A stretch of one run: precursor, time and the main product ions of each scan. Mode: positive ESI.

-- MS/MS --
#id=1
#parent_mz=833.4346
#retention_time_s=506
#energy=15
       m/e     Height
    70.066         44
    84.080         46
    86.097         60
   110.072         43
   120.080         63
   129.102         52
   136.076         64
   159.090         52
   279.932         56
   586.205         63
   651.768         36
   668.346         45
   673.423         39
   684.052         36
   684.906         36
   688.824         40
   691.020         34
   722.506         39
   739.682         41
   742.526         75
   748.788         48
   755.510         55
   757.622         51
   780.812         40
   783.040         45
   792.459         34
   793.570         37
   797.089        100
   802.406         42
   803.849         39
   805.306         46
   818.885         59
   824.032         66
   825.413         36
   827.487         49
   828.631         34

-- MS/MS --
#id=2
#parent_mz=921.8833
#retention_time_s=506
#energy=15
       m/e     Height
    70.065         43
    86.095         32
   120.081         47
   129.102         36
   243.257         40
   694.357         36
   722.497         36
   788.542         38
   791.669         91
   806.397         40
   827.811         33
   833.383         38
   835.453         45
   843.890         36
   850.186         47
   854.825         58
   855.145         58
   862.298         36
   870.527         34
   886.970         37
   887.029        100
   889.419         39
   890.250         32
   896.002         32
   896.172         33
   898.543         38
   898.876         37
   899.995         35
   900.488         39
   902.989         54
   906.633         40
   907.500         41
   908.758         32
   914.639         43
   915.445         69
   920.113         42

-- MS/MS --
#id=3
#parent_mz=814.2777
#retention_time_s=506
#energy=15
       m/e     Height
    70.066         45
    74.059         37
    84.080         40
    86.097         98
   120.080         69
   129.103         55
   136.076         60
   414.203         45
   592.307         41
   635.409         38
   684.309         44
   694.507         43
   695.921         74
   701.239         67
   709.836         40
   710.847         49
   714.233         44
   716.394         35
   718.486         66
   727.761         93
   728.871         48
   737.178         36
   743.913         46
   763.892        100
   784.870         39
   785.029         44
   786.910         36
   792.605         44
   793.361         42
   797.208         58
   798.702         41
   799.071         59
   803.675         65
   805.339         97
   805.892         50
   807.279         71

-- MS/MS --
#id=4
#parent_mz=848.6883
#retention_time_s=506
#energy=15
       m/e     Height
    70.065         52
    84.081         73
    86.096         50
   120.080        100
   129.102         49
   136.076         60
   687.231         56
   689.843         84
   690.858         58
   693.731         43
   730.705         39
   745.318         37
   746.236         42
   752.995         50
   773.746         45
   781.701         57
   783.317         50
   793.041         41
   795.834         48
   800.947         60
   801.786         46
   802.451         51
   802.740         72
   803.107         37
   806.498         88
   811.834         45
   818.139         41
   819.753         37
   821.417         43
   825.174         40
   834.429         68
   835.219         51
   835.421         40
   842.105         41
   842.876         46
   845.433         45

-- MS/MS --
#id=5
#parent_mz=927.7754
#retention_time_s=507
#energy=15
       m/e     Height
    70.065         43
    84.080         56
   110.070         43
   120.080         56
   129.101         61
   136.072         44
   708.845         49
   776.086         43
   782.401         45
   791.665         49
   825.326         57
   827.798         61
   839.000         87
   842.263         53
   852.867         61
   854.237         59
   856.110         72
   859.824         52
   867.414         71
   869.580         57
   873.645         62
   875.524         42
   876.094         55
   887.836         89
   894.295        100
   896.094         55
   897.067         52
   900.609         73
   906.796         52
   922.070         89
   922.773         55
   924.453         55
   924.803         44
   925.255         68
   925.783         70
   925.812         61

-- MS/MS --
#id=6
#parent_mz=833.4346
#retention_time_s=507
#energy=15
       m/e     Height
    70.065         44
    84.080         62
    86.096         87
   120.082         57
   129.102         50
   136.075         93
   183.149         43
   187.144         29
   201.122         31
   638.455         37
   661.319         33
   706.178         36
   729.389         36
   746.774         37
   752.507         28
   759.008         34
   760.881         29
   761.611         31
   766.100         30
   771.621         28
   772.289         31
   775.810         48
   782.893         44
   786.812         50
   787.174         28
   798.837         40
   801.266         48
   802.607        100
   803.446         31
   804.115         30
   808.727         48
   811.987         33
   813.706         68
   825.892         32
   829.437         44
   830.221         67

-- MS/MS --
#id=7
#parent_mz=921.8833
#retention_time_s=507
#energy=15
       m/e     Height
    84.081         35
    86.096         50
   120.080         35
   129.102         42
   136.075         45
   785.459         45
   789.235         56
   789.674         35
   793.087         35
   793.944         44
   810.312         43
   819.421         36
   826.092         34
   828.159         38
   831.654         41
   852.080         38
   852.666         39
   859.113         52
   861.753         48
   867.343         45
   871.785         52
   877.058         44
   882.279         49
   885.552         34
   887.572         39
   888.544         56
   895.394         38
   897.705         33
   899.116        100
   908.172         59
   908.847         37
   910.597         38
   910.626         38
   915.591         40
   915.643         60
   917.771         43

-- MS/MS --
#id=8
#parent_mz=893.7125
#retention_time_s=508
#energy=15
       m/e     Height
    50.070         70
    52.048         58
    52.908         84
    55.083         55
    56.922         54
    57.013         86
    58.083         97
    58.891         68
    60.899         53
    84.081         50
    86.096         59
   102.955         60
   120.080         86
   129.103         70
   745.093         57
   745.306         58
   749.764         67
   756.067         91
   782.816        100
   794.823         66
   795.758        100
   807.005         89
   813.588         72
   821.862         91
   822.584         60
   825.933         95
   829.903         74
   836.628         52
   851.327         60
   853.937         81
   856.550         60
   857.952         92
   865.181         78
   872.080         56
   881.801         93
   887.133         93

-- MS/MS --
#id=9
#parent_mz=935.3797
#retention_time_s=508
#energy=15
       m/e     Height
   120.080         26
   136.075         28
   187.011         43
   206.025        100
   780.547         34
   799.445         36
   800.592         56
   807.049         31
   823.423         43
   824.441         29
   824.589         30
   843.399         48
   844.425         33
   850.065         33
   856.292         27
   856.997         54
   857.749         27
   861.430         36
   880.239         28
   894.023         36
   897.436         45
   908.113         39
   910.611         31
   912.922         54
   913.023         39
   913.882         27
   918.201         26
   919.117         27
   919.293         26
   923.201         31
   923.528         26
   925.671         30
   929.831         80
   933.111         31
   933.153         73
   933.461         56

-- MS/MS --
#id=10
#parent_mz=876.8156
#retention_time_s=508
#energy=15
       m/e     Height
    70.065         41
    86.097         54
   110.071         38
   120.081         74
   129.102         44
   695.964         34
   762.819         49
   763.412         45
   778.008         38
   780.863         33
   781.436         45
   782.967         61
   798.317         37
   801.417         61
   811.887         51
   814.374         52
   839.425         85
   840.994        100
   841.488         93
   841.523         73
   846.973         92
   850.280         32
   854.911         40
   855.433         43
   857.934         60
   858.183         52
   859.672         71
   862.285         34
   863.699         40
   864.354         37
   865.298         36
   872.434         32
   873.121         36
   874.128         50
   874.329         49
   875.295         32

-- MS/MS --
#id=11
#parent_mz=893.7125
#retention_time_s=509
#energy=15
       m/e     Height
    84.081         37
    86.096         54
   107.995         64
   120.081         82
   129.102         67
   136.075         75
   657.333         44
   689.965         50
   717.426         44
   760.418         41
   784.330         77
   798.341         36
   805.687         39
   808.114         43
   811.588         73
   837.500         37
   839.892         45
   857.957         47
   859.701         48
   860.652        100
   868.078         74
   873.071         41
   879.427         53
   880.080         55
   880.259         43
   882.818         39
   884.082         38
   888.933         40
   889.180         55
   889.450         73
   890.303         36
   890.972         64
   891.642         41
   891.827         47
   891.954         57

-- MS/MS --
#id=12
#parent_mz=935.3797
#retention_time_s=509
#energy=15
       m/e     Height
    84.081         47
   110.071         35
   120.080         41
   136.076         50
   259.129         61
   765.656         41
   768.659         36
   784.104         38
   801.502         41
   804.269         33
   822.813         46
   824.442         35
   824.527         33
   835.709         34
   864.484         67
   875.771         44
   877.840        100
   879.799         34
   891.294         36
   897.209         39
   897.340         39
   900.142         37
   902.648         48
   906.271         67
   907.431         42
   909.119         46
   910.236         39
   914.485         39
   914.799         68
   915.293         62
   920.205         33
   920.816         34
   922.195         47
   926.847         33
   928.692         42
   932.312         56

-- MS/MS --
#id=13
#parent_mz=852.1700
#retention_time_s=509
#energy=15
       m/e     Height
    84.080         65
    86.096         48
   120.082         72
   129.101         45
   683.925         34
   694.115         46
   695.384         49
   700.922         48
   722.570         35
   736.613         75
   758.529         39
   760.087         35
   761.618         70
   765.890         40
   766.259         38
   768.863         34
   774.404         36
   778.714        100
   785.461         34
   791.891         46
   793.344         43
   794.698         49
   796.369         68
   807.748         76
   807.822         36
   811.794         34
   818.865         47
   819.427         65
   819.764         34
   829.613         38
   836.747         56
   840.892         40
   844.244         40
   847.244         47
   848.702         47
   849.638         46

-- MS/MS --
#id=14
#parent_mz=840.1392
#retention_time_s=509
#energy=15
       m/e     Height
    84.045         40
    84.081         65
    86.096         57
   120.080         88
   129.101         66
   136.076         46
   654.925         47
   670.637         42
   675.972         33
   707.739        100
   717.921         41
   727.541         40
   738.514         30
   742.520         29
   766.931         30
   773.237         49
   775.242         27
   783.570         53
   791.102         40
   796.744         30
   812.309         30
   814.425         65
   816.269         52
   824.260         46
   824.993         33
   826.878         27
   829.498         47
   830.142         29
   833.323         29
   833.502         27
   836.197         63
   837.121         45
   837.570         28
   837.636         28
   838.137         39
   838.255         38

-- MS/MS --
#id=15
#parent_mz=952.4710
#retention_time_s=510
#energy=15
       m/e     Height
    79.002         63
    91.930         68
   161.869         61
   334.401         69
   771.912         53
   789.583         52
   792.155         50
   793.392         55
   800.654         57
   805.063         51
   807.766         54
   813.950         90
   814.582         65
   841.116         60
   844.517         54
   854.629         53
   858.095         63
   861.157         92
   867.437         87
   883.874         73
   886.551         78
   886.802         72
   887.217         71
   893.974         65
   897.518         71
   903.160         75
   909.000         69
   920.032         52
   927.899         52
   931.241         52
   933.477         63
   939.024         63
   941.885         80
   948.323         60
   948.587        100
   950.616         72

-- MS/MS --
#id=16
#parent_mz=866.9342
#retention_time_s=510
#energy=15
       m/e     Height
    70.065         55
    72.081         30
   120.082         62
   129.102         62
   136.076         71
   159.091         42
   553.520         34
   671.461         31
   733.594         33
   751.401         31
   753.263         49
   766.578         32
   778.834         51
   782.060         65
   791.970         59
   795.585         47
   808.366         35
   811.431         40
   816.564        100
   823.540         46
   828.807         30
   835.119         51
   837.827         54
   838.344         55
   843.024         47
   844.470         32
   845.375         51
   848.979         37
   850.183         49
   850.664         60
   857.247         40
   858.129         32
   858.199         30
   863.043         33
   863.844         35
   865.424         55

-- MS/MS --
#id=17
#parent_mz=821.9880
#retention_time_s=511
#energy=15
       m/e     Height
    70.065         33
    84.045         36
    84.082         53
    86.098         48
    89.041         38
   120.081         73
   129.102         60
   136.075         74
   580.740         63
   622.591         40
   643.746         42
   652.098         53
   722.635         50
   738.985         36
   746.391         49
   750.565         38
   752.277         47
   755.913         50
   763.405         66
   775.466         67
   780.752         56
   783.375         38
   787.523         33
   791.085         44
   801.131         32
   802.362         45
   806.075         81
   808.015         48
   810.545        100
   813.214         38
   813.295         35
   814.561         35
   816.886         36
   817.020         52
   819.159         45
   820.001         62

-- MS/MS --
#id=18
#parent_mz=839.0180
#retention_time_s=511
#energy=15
       m/e     Height
    84.081         69
    86.096         64
    91.054         35
   120.081         65
   129.102        100
   136.074         58
   421.986         32
   574.863         39
   658.395         42
   687.772         50
   695.473         38
   712.653         91
   713.507         46
   720.926         34
   731.385         37
   737.576         39
   740.077         37
   750.376         60
   752.846         53
   758.517         48
   778.478         40
   788.102         33
   788.401         33
   793.792         31
   794.165         37
   798.596         41
   798.658         39
   802.795         38
   804.524         43
   807.870         50
   812.175         58
   818.933         34
   824.488         37
   824.996         35
   832.820         39
   836.070         33

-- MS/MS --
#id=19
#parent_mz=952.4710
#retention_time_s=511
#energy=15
       m/e     Height
    84.080         40
    86.097         45
   120.081         40
   173.886         78
   707.562         57
   773.863         71
   823.494         59
   836.050         80
   845.318         56
   849.271         68
   856.718         44
   865.206         40
   865.433         51
   867.840         42
   870.656         49
   879.604         44
   881.488         45
   887.878         55
   892.323         45
   900.462         54
   933.623         58
   934.390         71
   938.113         42
   938.224         53
   938.907         45
   938.988         64
   939.334         52
   941.655        100
   941.963         66
   944.211         81
   947.723         70
   947.750         53
   949.071         62
   950.097         49
   950.644         61
   952.484         54

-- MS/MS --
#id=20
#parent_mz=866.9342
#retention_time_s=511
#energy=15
       m/e     Height
    84.081         62
    86.097         43
   120.081        100
   652.359         32
   687.755         39
   722.037         37
   722.809         55
   754.988         37
   755.962         47
   785.839         36
   788.802         54
   791.030         72
   800.131         39
   805.940         42
   809.428         72
   813.082         33
   814.255         64
   817.300         37
   821.844         68
   824.535         34
   826.692         78
   827.430         58
   833.224         35
   833.817         58
   833.931         45
   841.889         39
   846.557         38
   847.129         67
   847.586         45
   848.494         31
   849.804         31
   854.544         50
   855.860         54
   859.904         44
   861.077         37
   864.027         35

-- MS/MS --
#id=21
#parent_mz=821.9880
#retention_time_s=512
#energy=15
       m/e     Height
    84.082         46
    86.096        100
   120.081         41
   129.102         63
   136.075         38
   604.305         44
   609.765         40
   658.150         38
   671.527         42
   673.353         35
   699.870         34
   726.747         74
   728.155         38
   745.633         75
   749.013         51
   753.647         33
   755.736         46
   766.868         37
   768.191         45
   771.910         65
   777.654         34
   782.140         46
   783.089         56
   784.195         44
   784.484         64
   787.871         42
   789.242         46
   791.420         49
   799.624         39
   804.634         37
   812.638         48
   817.539         46
   817.963         65
   818.623         34
   818.695         45
   820.266         38

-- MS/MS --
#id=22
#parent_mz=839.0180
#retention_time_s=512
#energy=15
       m/e     Height
    84.081         72
    86.096         64
   110.071         45
   120.081         89
   129.103         70
   136.074         38
   708.160         67
   717.925         54
   720.298         51
   727.473         64
   737.662         57
   746.407         52
   751.739         48
   753.912         37
   754.495         39
   755.330         49
   774.432         49
   781.970         40
   785.572         44
   796.934         57
   803.125        100
   806.906         44
   814.292         43
   817.930         36
   823.820         44
   824.494         67
   827.569         41
   827.665         39
   827.985         41
   830.705         38
   830.806         42
   832.187         58
   833.810         39
   834.701         41
   836.161         57
   837.255         61

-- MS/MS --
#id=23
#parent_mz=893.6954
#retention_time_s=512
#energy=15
       m/e     Height
    50.032         49
    54.071         61
    54.958         77
    61.047         62
    65.092         59
    78.041         99
    79.068         72
    84.080         73
    84.977         83
    91.079         67
    98.920         72
   120.080         71
   126.890         69
   129.043         48
   129.101         79
   132.153         51
   136.076         49
   171.165         53
   773.617         65
   798.143         62
   819.189         47
   819.471         77
   821.191         60
   824.252         84
   824.489         54
   833.432        100
   838.470         51
   844.944         52
   848.926         52
   866.861         48
   871.771         49
   875.083         53
   875.997         49
   885.313         82
   885.780         97
   889.061         58

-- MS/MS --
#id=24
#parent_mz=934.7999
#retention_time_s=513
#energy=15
       m/e     Height
   110.966         44
   120.079         48
   129.102         50
   681.930         58
   714.502         60
   727.670         53
   734.283         45
   748.723         59
   789.024         35
   809.769         80
   823.726         49
   824.748         41
   848.504         57
   880.228         36
   883.359         39
   884.853         43
   888.542         36
   891.957         39
   893.595         55
   898.561         70
   901.607         51
   902.477         52
   907.737         39
   910.004         62
   914.414         93
   915.197         58
   916.219         62
   917.113         35
   918.912        100
   920.296         38
   925.236         41
   927.605         42
   928.845         36
   929.224         43
   931.547         47
   932.690         64

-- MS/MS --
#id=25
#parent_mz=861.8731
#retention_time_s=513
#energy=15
       m/e     Height
    70.066         46
    86.096         58
   110.071         48
   129.102        100
   136.075         57
   149.042         38
   672.996         39
   737.307         38
   737.432         48
   756.492         52
   768.922         45
   778.083         47
   780.272         49
   782.915         49
   787.327         40
   790.691         48
   798.785         40
   801.063         52
   807.988         42
   809.427         37
   809.627         43
   812.437         41
   812.510         66
   822.987         47
   828.789         65
   832.051         57
   836.888         49
   838.686         64
   839.013         38
   841.078         62
   845.074         53
   851.536         83
   855.284         72
   857.653         39
   858.493         40
   860.118         64

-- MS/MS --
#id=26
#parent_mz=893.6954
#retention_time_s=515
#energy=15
       m/e     Height
    72.081         40
    84.081         49
    86.096         38
   120.080         73
   129.101        100
   136.076         55
   589.958         35
   716.730         73
   717.419         37
   763.264         44
   774.695         45
   778.580         78
   796.346         35
   797.670         57
   798.219         75
   813.638         40
   821.072         54
   824.996         55
   829.857         35
   835.001         50
   842.467         36
   847.123         59
   848.223         39
   848.911         33
   869.414         34
   870.372         43
   877.095         38
   879.052         67
   879.881         34
   886.935         35
   891.784         37
   891.930         43
   893.704         41

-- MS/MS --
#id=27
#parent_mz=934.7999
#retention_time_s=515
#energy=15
       m/e     Height
    86.098         27
   136.076         37
   752.035         38
   769.503         33
   796.030         56
   808.073         36
   811.334         29
   818.590         29
   822.772         29
   831.244         40
   840.138         45
   844.052         52
   846.116         50
   856.972         27
   863.812         27
   881.309         28
   890.626         40
   893.287         32
   894.112         30
   905.138         35
   908.554        100
   916.757         26
   920.955         33
   924.946         31
   926.568         37
   927.300         30
   928.482         47
   930.084         37
   930.251         32
   931.480         38
   931.799         29
   932.167         59
   932.407         30
   932.662         32
   932.753         28
   932.779         64

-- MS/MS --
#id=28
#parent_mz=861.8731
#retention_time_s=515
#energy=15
       m/e     Height
    84.081         46
    86.096         56
   120.081         57
   129.102         34
   159.094         29
   672.102         29
   718.778         38
   744.383         29
   748.310         38
   755.736         90
   764.123         41
   768.384         57
   771.263         42
   773.540         53
   783.184         54
   783.248         29
   785.195         30
   786.733         36
   789.199         45
   793.769         41
   794.805         36
   796.417         83
   802.127         38
   803.308         37
   805.026         35
   809.669         33
   812.494         54
   817.589        100
   831.319         35
   834.802         40
   837.287         53
   848.083         32
   849.052         42
   856.944         36
   858.485         48
   859.477         37

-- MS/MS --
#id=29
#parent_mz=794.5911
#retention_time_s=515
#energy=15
       m/e     Height
    84.081         55
   110.070         43
   120.080         74
   129.102         74
   159.089         28
   693.578         29
   697.262         36
   704.148         38
   709.836         38
   712.623         39
   715.645         64
   716.277         74
   716.824         37
   717.431         30
   717.935         34
   718.432         29
   721.068         36
   722.002         29
   722.216         28
   738.067         43
   744.195         36
   744.397         27
   745.487         33
   748.200         28
   749.279         47
   760.165         32
   761.550         32
   762.728         45
   773.397         44
   773.969         31
   778.008         26
   782.560         47
   783.307         87
   787.164        100
   792.404         32
   794.580         49

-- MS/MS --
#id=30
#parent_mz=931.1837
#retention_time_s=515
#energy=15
       m/e     Height
    86.096         38
   120.081         55
   722.383         33
   727.999         35
   738.543         32
   790.668         37
   802.870         32
   806.956         44
   811.868         38
   840.729         39
   852.124         32
   855.221         34
   856.314         48
   859.626         32
   865.736         66
   865.769         35
   867.886         40
   870.130         33
   877.333         33
   877.944         31
   885.898         32
   887.233         33
   889.698         37
   898.380         41
   902.866        100
   911.640         34
   918.112         33
   920.654         64
   921.187         35
   923.289         94
   925.952         50
   927.300         33
   927.740         39
   928.126         39
   928.665         63
   928.906         89

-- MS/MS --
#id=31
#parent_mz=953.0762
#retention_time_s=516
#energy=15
       m/e     Height
    61.904         37
    72.909         48
    75.923         42
    88.000         51
    91.953         61
   129.102         37
   275.849         67
   332.095        100
   707.504         38
   790.507         73
   808.739         69
   811.447         46
   813.566         41
   825.589         58
   831.919         39
   841.891         55
   844.550         49
   846.543         52
   872.754         38
   886.252         56
   895.030         40
   895.484         47
   896.516         41
   902.090         49
   907.158         56
   908.617         39
   920.413         37
   921.533         60
   929.039         51
   932.299         42
   934.938         37
   938.562         53
   940.331         39
   940.936         39
   949.556         54
   951.297         37

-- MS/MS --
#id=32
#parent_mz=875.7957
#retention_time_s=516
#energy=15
       m/e     Height
    70.066         49
    86.097         50
   120.079         54
   129.101         63
   683.763         43
   685.069         41
   709.052         37
   713.603         53
   727.321         46
   746.889         38
   755.173         58
   761.417         39
   772.268         39
   790.291         48
   794.804         52
   798.086         97
   805.970         43
   810.303         48
   825.253         59
   835.467         45
   838.302        100
   838.443         39
   841.159         79
   847.101         39
   850.000         41
   852.201         89
   857.463         41
   859.098         59
   859.983         55
   862.139         50
   862.934         47
   863.525         44
   867.901         78
   870.603         44
   871.663         52
   872.514         76

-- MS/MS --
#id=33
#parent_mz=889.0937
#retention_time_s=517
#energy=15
       m/e     Height
    84.081         51
   120.081         46
   129.102         51
   136.075         61
   688.335         80
   693.443         44
   708.893         43
   709.008         38
   709.369         39
   722.930         49
   743.854         49
   765.908         52
   787.186         43
   787.478         62
   791.451         50
   797.072         42
   803.155         75
   808.559         40
   820.013         40
   827.770         71
   830.571         77
   832.996         67
   833.174         67
   833.749         87
   834.392         47
   834.831         77
   846.030         48
   848.447         43
   856.417         49
   873.961         45
   874.701         50
   877.374         60
   879.312         52
   879.649         95
   882.755        100
   885.714         70

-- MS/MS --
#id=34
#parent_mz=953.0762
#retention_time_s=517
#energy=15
       m/e     Height
    86.096         45
   120.082         36
   129.102         28
   824.493         33
   824.990         29
   832.518         34
   882.290         31
   892.394         30
   903.791         36
   904.034         30
   904.225         52
   905.171         32
   907.659         51
   908.594         27
   915.415         52
   919.216         35
   920.211         38
   924.594         46
   926.995         49
   940.129         38
   941.705         31
   942.017        100
   946.366         36
   947.247         58
   948.960         47
   949.021         48
   949.132         34
   950.106         58
   950.950         39
   951.037         47
   951.225         39
   951.479         88

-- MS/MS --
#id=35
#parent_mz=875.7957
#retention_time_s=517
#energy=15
       m/e     Height
    84.044         27
    84.081         33
   120.081         38
   129.103         27
   602.561         28
   691.917         33
   699.927         27
   708.872         25
   725.537         39
   725.915         33
   749.533        100
   757.503         26
   763.623         44
   765.622         39
   769.500         65
   780.194         64
   780.998         31
   785.593         32
   787.260         26
   804.276         38
   813.837         27
   818.116         27
   822.414         43
   827.693         26
   829.972         27
   831.203         40
   851.505         30
   858.548         45
   861.705         26
   864.121         28
   864.428         26
   864.707         29
   865.228         34
   866.363         36
   870.003         28
   872.998         26

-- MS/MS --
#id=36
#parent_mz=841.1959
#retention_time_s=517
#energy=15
       m/e     Height
    70.065         32
    84.081         40
    86.097         54
   120.082         96
   129.102        100
   136.075         36
   157.098         34
   575.366         31
   646.048         45
   647.485         36
   699.056         34
   713.457         95
   717.426         30
   724.481         34
   738.783         30
   745.771         35
   751.035         29
   765.549         31
   768.657         40
   769.050         34
   770.083         58
   795.668         45
   807.552         37
   807.627         35
   812.707         45
   818.089         30
   822.872         35
   825.264         40
   825.932         42
   830.973         58
   831.824         33
   833.924         98
   834.701         38
   835.741         39
   836.306         37
   839.380         32

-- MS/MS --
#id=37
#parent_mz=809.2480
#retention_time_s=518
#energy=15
       m/e     Height
    70.065         61
    84.080         39
   110.072         48
   120.080         53
   129.102        100
   136.075         84
   159.092         37
   281.992         93
   553.715         59
   675.419         70
   677.363         46
   696.812         42
   698.199         59
   713.760         41
   720.893         40
   728.070         51
   728.256         39
   750.530         47
   754.593         37
   757.859         48
   762.408         63
   764.106         72
   769.352         40
   769.375         39
   772.001         45
   775.519         35
   779.028         35
   780.584         48
   780.771         43
   784.386         48
   785.675         49
   786.506         43
   789.577         46
   795.423         41
   797.583         55
   798.331         39

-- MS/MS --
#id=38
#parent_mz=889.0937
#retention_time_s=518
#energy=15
       m/e     Height
    70.065         64
    72.081         42
    86.096         74
   120.081         41
   129.102         48
   744.119         74
   758.016         42
   761.588         44
   784.986         53
   790.286         43
   804.419        100
   804.871         75
   805.747         58
   814.471         61
   814.698         81
   815.390         42
   819.396         75
   820.902         52
   830.588         57
   840.665         62
   843.774         82
   844.740         79
   847.928         90
   848.915         90
   852.162         50
   855.113         62
   858.831         55
   860.516         54
   863.088         67
   866.101         43
   866.751         52
   870.256         47
   883.128         79
   883.862         44
   886.177         50
   886.412         52

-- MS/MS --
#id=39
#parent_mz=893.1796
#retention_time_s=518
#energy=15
       m/e     Height
    57.981         56
    58.059         50
    58.980         48
    60.085         74
    73.950         42
    76.013         51
    79.998         66
    84.082         41
    87.085         36
    91.928         52
   109.083         46
   120.039         38
   120.080         68
   129.103         48
   153.093         79
   195.856         36
   310.364         69
   679.042         35
   686.310        100
   784.012         38
   789.559         42
   801.706         46
   811.843         42
   814.199         88
   827.594         41
   838.526         39
   843.832         69
   847.290         47
   857.743         38
   859.458         35
   860.201         55
   872.931         47
   873.524         46
   881.453         38
   889.892         48
   889.955         39

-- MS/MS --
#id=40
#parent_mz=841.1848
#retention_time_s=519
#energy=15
       m/e     Height
    70.065         40
    84.082         62
    86.096         73
   110.072         49
   120.081        100
   129.102         59
   136.076         53
   159.091         28
   717.430         31
   717.928         33
   733.696         43
   751.524         39
   757.573         33
   767.950         69
   770.673         31
   774.722         34
   782.237         44
   786.757         32
   789.335         38
   792.709         29
   794.471         28
   802.182         33
   818.030         45
   822.819         36
   826.525         28
   826.935         50
   827.952         48
   830.376         31
   830.567         52
   831.494         31
   833.449         89
   833.775         36
   834.202         81
   837.147         29
   838.251         35
   839.607         59

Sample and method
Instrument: Waters SYNAPT G2-S
